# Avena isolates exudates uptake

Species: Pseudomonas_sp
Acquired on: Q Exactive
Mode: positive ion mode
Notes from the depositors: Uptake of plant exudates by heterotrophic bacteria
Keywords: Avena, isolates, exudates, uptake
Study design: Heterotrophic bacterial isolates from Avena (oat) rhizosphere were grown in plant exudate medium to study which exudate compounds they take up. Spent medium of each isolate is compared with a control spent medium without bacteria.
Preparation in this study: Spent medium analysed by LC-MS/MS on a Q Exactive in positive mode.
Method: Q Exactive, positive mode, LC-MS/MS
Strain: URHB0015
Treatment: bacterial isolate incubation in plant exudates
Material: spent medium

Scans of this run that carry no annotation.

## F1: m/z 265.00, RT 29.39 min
#MZ;int
223.9779;49
241.9885;100
256.0042;33

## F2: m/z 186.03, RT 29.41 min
#MZ;int
83.0867;4
88.0226;64
128.9543;4
130.9389;4
163.0190;100
181.0296;91

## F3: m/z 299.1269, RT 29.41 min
#MZ;int
57.0710;4
130.9392;39
153.0138;6
187.0021;100
243.0636;15
248.2318;3
257.1104;4

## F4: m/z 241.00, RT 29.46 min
#MZ;int
196.9680;4
213.9934;100
223.9776;62
232.0042;80

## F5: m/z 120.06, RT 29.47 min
#MZ;int
65.0394;3
74.0614;3
75.0024;3
91.0554;3
92.0507;3
120.0564;100

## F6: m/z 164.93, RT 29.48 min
#MZ;int
62.9829;14
67.0784;3
119.0197;26
124.0259;5
137.0301;5
142.0358;68
143.0360;5
164.9309;100

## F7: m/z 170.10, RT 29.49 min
#MZ;int
72.0455;26
83.0866;8
89.0719;64
170.0973;100

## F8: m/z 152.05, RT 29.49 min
#MZ;int
58.0663;14
59.0741;18
89.0604;1
97.8691;1
152.0481;100

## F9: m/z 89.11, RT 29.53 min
#MZ;int
70.0662;100
71.0696;12
72.0455;71
72.0819;97

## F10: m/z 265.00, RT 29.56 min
#MZ;int
223.9779;44
241.9886;100
256.0044;30

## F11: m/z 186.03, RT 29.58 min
#MZ;int
83.0865;3
88.0226;55
128.9543;3
163.0190;100
181.0295;99

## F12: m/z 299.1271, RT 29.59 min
#MZ;int
130.9392;41
153.0142;9
187.0019;100
243.0649;17

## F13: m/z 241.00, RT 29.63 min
#MZ;int
85.0657;4
98.0291;3
203.2504;3
213.9935;100
223.9780;49
232.0043;66

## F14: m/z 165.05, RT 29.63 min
#MZ;int
53.9614;3
62.9828;18
98.8666;4
119.0198;37
142.0356;100
143.0367;5
160.0467;11

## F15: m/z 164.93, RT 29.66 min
#MZ;int
56.9538;3
62.9829;10
97.9942;4
101.0094;6
119.0195;30
142.0357;99
160.0459;25
164.9312;100

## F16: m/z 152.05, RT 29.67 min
#MZ;int
56.9569;1
58.0663;11
59.0742;18
71.0535;1
79.0234;1
82.8889;1
102.9533;1
149.1633;1
152.0480;100

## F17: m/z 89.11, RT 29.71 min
#MZ;int
70.0662;91
71.0696;11
72.0455;75
72.0819;100

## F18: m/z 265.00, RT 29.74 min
#MZ;int
223.9779;41
241.9886;100
256.0045;30

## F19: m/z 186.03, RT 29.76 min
#MZ;int
83.0865;6
88.0226;56
130.9391;7
142.0693;3
163.0189;89
181.0294;100

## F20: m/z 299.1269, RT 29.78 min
#MZ;int
130.9392;42
153.0141;7
181.0771;4
187.0020;100
243.0649;14
277.8920;4

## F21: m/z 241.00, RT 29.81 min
#MZ;int
213.9931;100
215.7669;3
223.9780;50
223.9980;5
232.0038;58

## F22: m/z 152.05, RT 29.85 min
#MZ;int
58.0663;12
59.0741;15
89.0608;1
152.0479;100

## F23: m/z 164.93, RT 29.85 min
#MZ;int
62.9829;16
69.9972;3
101.0089;4
102.1221;3
119.0197;29
142.0354;86
160.0462;8
164.9310;100

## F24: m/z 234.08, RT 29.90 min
#MZ;int
88.0228;11
102.9954;6
112.0742;15
128.9542;82
144.9935;100
205.1236;14
234.0768;88

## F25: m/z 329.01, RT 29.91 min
#MZ;int
98.9850;100
174.9931;31
176.9899;14
251.0022;4
252.9986;10

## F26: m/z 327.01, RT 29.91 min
#MZ;int
98.9850;100
174.9930;64
251.0007;27

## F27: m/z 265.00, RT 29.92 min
#MZ;int
223.9777;43
241.9884;100
256.0041;27

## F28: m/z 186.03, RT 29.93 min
#MZ;int
83.0866;7
88.0225;55
121.0083;3
128.9543;6
130.9392;4
142.0695;3
163.0189;100
181.0294;100

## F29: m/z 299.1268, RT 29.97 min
#MZ;int
107.9418;3
130.9393;50
153.0141;5
187.0019;100
243.0648;18

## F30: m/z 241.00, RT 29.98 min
#MZ;int
117.9810;4
213.9931;100
223.9781;58
232.0041;78

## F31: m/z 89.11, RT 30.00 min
#MZ;int
70.0662;96
71.0695;13
72.0454;76
72.0818;100

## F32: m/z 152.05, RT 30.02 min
#MZ;int
58.0663;14
59.0741;18
88.1069;1
99.0364;1
152.0480;100

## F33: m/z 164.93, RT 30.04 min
#MZ;int
62.9828;7
117.8788;3
119.0196;34
124.0251;4
137.0305;7
142.0356;81
160.0468;16
164.9308;100

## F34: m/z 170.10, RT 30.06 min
#MZ;int
72.0455;28
83.0866;3
89.0719;61
92.0506;3
114.9622;4
170.0973;100

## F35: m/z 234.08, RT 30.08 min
#MZ;int
82.0523;9
112.0740;16
128.9542;81
144.9940;100
149.0608;12
156.8976;8
179.1078;34
205.1234;20
230.7393;9

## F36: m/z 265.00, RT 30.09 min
#MZ;int
223.9779;38
241.9886;100
256.0043;28

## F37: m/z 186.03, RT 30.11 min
#MZ;int
83.0865;6
88.0225;56
128.9541;3
139.0189;4
163.0189;98
181.0295;100

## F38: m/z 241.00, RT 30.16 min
#MZ;int
66.0825;3
87.0754;4
151.1981;5
196.9663;5
213.9932;100
223.9781;53
232.0038;80

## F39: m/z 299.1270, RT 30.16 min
#MZ;int
78.9702;3
130.9390;35
153.0138;6
167.9942;3
187.0019;100
195.1761;3
243.0652;15

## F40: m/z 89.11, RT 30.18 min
#MZ;int
70.0662;94
71.0696;14
72.0455;80
72.0819;100

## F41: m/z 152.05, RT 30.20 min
#MZ;int
58.0663;15
59.0741;15
68.8922;1
134.0610;1
152.0480;100

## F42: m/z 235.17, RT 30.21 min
#MZ;int
52.0714;2
106.8908;2
128.9540;21
144.9937;7
179.1078;6
235.1703;100

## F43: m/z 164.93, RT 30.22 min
#MZ;int
62.9828;17
101.0092;5
119.0198;34
124.0252;8
142.0357;93
160.0461;16
164.9309;100

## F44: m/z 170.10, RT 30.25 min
#MZ;int
72.0455;29
83.0865;6
89.0720;61
92.0507;3
93.0582;2
170.0973;100

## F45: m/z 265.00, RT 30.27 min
#MZ;int
223.9779;44
241.9886;100
256.0042;30

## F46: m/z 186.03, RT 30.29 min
#MZ;int
83.0867;7
88.0226;48
128.9542;3
139.0190;7
163.0190;100
181.0296;98

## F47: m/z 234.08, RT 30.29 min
#MZ;int
56.0438;8
66.0862;6
88.0225;11
112.0743;14
128.9544;73
144.9933;100
149.0602;11
161.8037;7
179.1081;9
234.0768;98

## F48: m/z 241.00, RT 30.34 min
#MZ;int
63.9244;3
213.9935;100
223.9774;45
232.0042;68

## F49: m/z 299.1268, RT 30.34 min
#MZ;int
57.0710;3
111.8608;3
121.9131;3
130.9391;47
153.0140;5
187.0019;100
231.0964;3
243.0639;14
288.1128;3

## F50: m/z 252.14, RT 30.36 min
#MZ;int
59.0503;4
62.9146;4
69.0343;3
98.9850;100
104.1078;53
132.1018;7
140.9832;3
174.9926;7
176.9899;4
223.9777;21
241.9882;47

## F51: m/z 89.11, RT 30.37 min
#MZ;int
70.0662;96
71.0696;13
72.0455;76
72.0818;100
